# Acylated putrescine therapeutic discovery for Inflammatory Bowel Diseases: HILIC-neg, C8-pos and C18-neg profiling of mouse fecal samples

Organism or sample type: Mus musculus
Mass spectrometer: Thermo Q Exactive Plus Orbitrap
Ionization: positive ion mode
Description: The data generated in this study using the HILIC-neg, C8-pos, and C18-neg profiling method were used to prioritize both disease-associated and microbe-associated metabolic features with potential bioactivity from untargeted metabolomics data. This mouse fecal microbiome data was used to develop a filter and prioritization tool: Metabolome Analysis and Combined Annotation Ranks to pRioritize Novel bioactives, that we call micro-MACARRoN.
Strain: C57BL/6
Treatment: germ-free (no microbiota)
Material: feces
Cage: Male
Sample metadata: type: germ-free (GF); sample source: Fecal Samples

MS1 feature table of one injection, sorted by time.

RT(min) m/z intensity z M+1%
3.44 232.191 2.0e5 - -
3.45 662.202 4.4e5 - -
3.45 456.281 4.4e5 1 23
3.45 724.172 2.0e5 - -
3.45 599.344 1.9e5 1 41
3.46 403.230 7.9e5 - -
3.46 553.339 4.4e5 - -
3.46 314.232 4.1e5 1 17
3.46 580.350 3.5e5 1 32
3.46 596.344 7.4e5 1 38
3.46 533.237 5.3e5 1 37
3.47 225.110 2.0e5 - -
3.48 621.363 3.3e5 1 31
3.48 242.175 1.9e5 - -
3.48 607.274 8.6e5 1 32
3.48 230.175 4.9e5 1 15
3.48 554.246 2.5e5 1 36
3.49 538.281 8.5e5 1 47
3.49 555.281 6.5e5 - -
3.49 577.264 3.2e5 1 25
3.49 410.221 3.5e5 - -
3.49 363.216 2.0e5 1 30
3.50 560.263 4.6e5 1 30
3.50 312.215 2.4e5 - -
3.50 556.285 2.3e5 - -
3.50 396.272 2.0e5 - -
3.51 245.194 4.3e5 - -
3.51 236.162 1.8e5 - -
3.51 261.110 3.1e5 - -
3.53 567.282 6.4e5 1 35
3.53 496.304 1.9e5 - -
3.53 530.354 9.8e5 1 24
3.53 238.178 4.8e5 - -
3.53 362.217 3.2e5 - -
3.53 318.275 2.3e5 - -
3.54 538.303 7.7e5 1 30
3.54 543.281 4.0e5 1 33
3.54 666.333 2.1e5 1 35
3.55 279.093 3.2e5 1 20
3.55 454.301 2.3e5 1 23
3.55 574.380 5.4e5 1 30
3.56 676.412 5.6e5 1 35
3.56 500.249 4.5e5 1 22
3.56 523.255 3.1e5 1 31
3.56 470.296 3.1e5 - -
3.56 494.258 2.9e5 1 39
3.56 501.271 2.8e5 1 25
3.57 246.243 7.3e5 1 16
3.57 618.406 3.6e5 1 33
3.57 386.290 2.7e5 1 23
3.57 232.191 2.5e5 - -
3.57 223.169 2.0e5 - -
3.58 254.173 3.3e5 1 17
3.58 241.141 3.3e5 1 16
3.58 603.302 2.3e5 1 37
3.58 535.305 2.1e5 - -
3.58 662.433 1.8e5 - -
3.59 298.199 6.3e5 1 21
3.59 537.271 2.7e5 - -
3.59 427.267 2.4e5 1 27
3.59 225.196 2.4e5 - -
3.59 326.232 7.5e5 1 21
3.59 308.222 2.3e5 1 25
3.60 514.323 2.7e5 - -
3.60 498.325 3.0e5 1 25
3.60 458.275 1.9e5 - -
3.60 386.254 9.9e5 1 23
3.60 439.290 7.9e5 1 21
3.60 461.272 5.1e5 - -
3.60 263.082 2.9e5 - -
3.61 460.291 3.0e5 - -
3.61 527.285 2.2e5 1 26
3.61 393.275 2.1e5 1 24
3.61 347.243 2.0e5 - -
3.62 384.274 4.1e5 1 22
3.62 501.346 3.8e5 - -
3.62 359.270 3.2e5 1 29
3.62 310.199 2.4e5 - -
3.62 509.357 2.0e5 1 36
3.62 302.244 1.8e5 - -
3.63 240.196 7.5e5 - -
3.63 256.191 3.1e5 - -
3.63 311.222 2.4e5 - -
3.64 464.283 5.4e5 1 25
3.64 401.337 4.9e5 1 26
3.64 498.289 4.4e5 1 35
3.64 423.320 2.7e5 1 27
3.64 482.227 1.9e5 - -
3.64 517.331 3.1e5 1 40
3.64 318.275 3.1e5 - -
3.64 700.334 3.0e5 1 37
3.64 722.316 2.3e5 1 39
3.64 277.144 2.1e5 - -
3.64 434.275 2.1e5 - -
3.64 243.195 7.4e5 1 15
3.64 298.178 5.6e5 - -
3.64 480.278 3.9e5 - -
3.64 279.093 3.4e5 1 21
3.64 462.268 2.5e5 1 34
3.64 255.158 2.1e5 - -
3.64 343.188 1.9e5 - -
3.64 501.306 1.9e5 - -
3.65 563.290 5.9e5 1 31
3.65 510.272 2.6e5 1 32
3.65 257.222 2.1e5 - -
3.65 266.152 2.0e5 - -
3.65 362.326 1.8e5 - -
3.66 588.396 8.3e5 1 34
3.66 378.212 5.6e5 - -
3.66 537.321 2.5e5 1 36
3.66 332.162 2.0e5 - -
3.66 487.288 6.8e5 1 20
3.66 455.262 4.8e5 1 25
3.66 234.185 3.4e5 - -
3.66 383.243 3.4e5 1 25
3.66 734.454 2.9e5 1 40
3.66 450.306 2.1e5 - -
3.67 632.422 4.7e5 1 31
3.67 423.236 1.8e5 - -
3.68 466.317 1.1e6 1 29
3.68 392.210 2.5e5 - -
3.68 251.000 1.0e6 1 7
3.68 242.175 5.2e5 1 15
3.68 512.343 4.6e5 1 30
3.68 253.144 3.0e5 - -
3.68 676.448 2.8e5 - -
3.68 353.230 2.7e5 1 20
3.68 414.249 2.1e5 - -
3.69 350.987 2.0e5 - -
3.69 348.990 2.0e5 - -
3.69 360.047 1.8e5 - -
3.69 348.274 2.9e5 - -
3.70 386.254 1.1e6 1 22
3.70 528.338 2.3e5 1 24
3.71 301.199 2.9e5 - -
3.71 562.305 2.6e5 1 28
3.71 279.217 2.6e5 - -
3.72 399.262 4.6e5 - -
3.72 541.349 1.8e5 - -
3.72 377.280 1.0e6 1 21
3.72 390.358 3.3e5 1 23
3.72 497.332 2.5e5 - -
3.72 615.339 2.1e5 1 42
3.72 416.301 1.8e5 - -
3.73 417.273 1.1e6 1 24
3.73 383.267 9.8e5 - -
3.73 528.317 4.6e5 1 37
3.73 519.314 3.7e5 1 29
3.74 489.279 7.3e5 - -
3.74 585.328 7.1e5 1 29
3.74 241.180 2.4e5 - -
3.74 225.091 1.9e5 - -
3.74 316.259 1.9e5 - -
3.74 597.329 8.6e5 1 34
3.74 249.206 2.4e5 - -
3.74 573.292 1.9e5 1 51
3.75 602.411 9.8e5 1 31
3.75 553.339 5.3e5 1 36
3.75 376.342 2.3e5 - -
3.76 359.189 3.8e5 1 21
3.76 399.181 2.8e5 1 19
3.76 377.200 2.0e5 - -
3.76 399.322 5.6e5 1 24
3.76 421.304 5.0e5 1 22
3.76 223.064 4.1e5 - -
3.76 542.284 2.2e5 1 38
3.76 498.289 1.1e6 1 33
3.76 317.172 9.4e5 1 19
3.76 538.281 6.9e5 1 34
3.76 646.438 6.4e5 1 31
3.76 462.268 5.0e5 1 26
3.76 311.185 3.1e5 - -
3.76 554.246 2.2e5 1 41
3.76 251.162 1.8e5 - -
3.77 480.278 8.8e5 1 33
3.77 569.334 6.4e5 1 38
3.77 560.263 4.9e5 1 32
3.77 690.464 3.8e5 1 40
3.77 510.258 3.6e5 1 32
3.77 474.296 2.5e5 1 31
3.77 405.309 6.5e5 1 23
3.77 397.306 4.5e5 1 26
3.78 263.125 5.9e5 - -
3.78 249.146 2.2e5 - -
3.78 376.261 2.1e5 2 49
3.79 414.322 5.7e5 1 21
3.79 227.201 3.6e5 - -
3.79 309.205 2.7e5 - -
3.79 516.281 2.2e5 1 35
3.79 283.190 2.0e5 - -
3.79 514.292 1.9e5 1 32
3.79 359.327 6.1e5 1 22
3.79 563.336 2.2e5 1 33
3.80 570.385 4.0e5 1 31
3.80 398.275 2.3e5 - -
3.80 295.190 2.3e5 - -
3.80 305.280 2.2e5 - -
3.80 332.290 7.2e5 1 21
3.80 371.241 5.5e5 1 21
3.80 243.215 4.7e5 - -
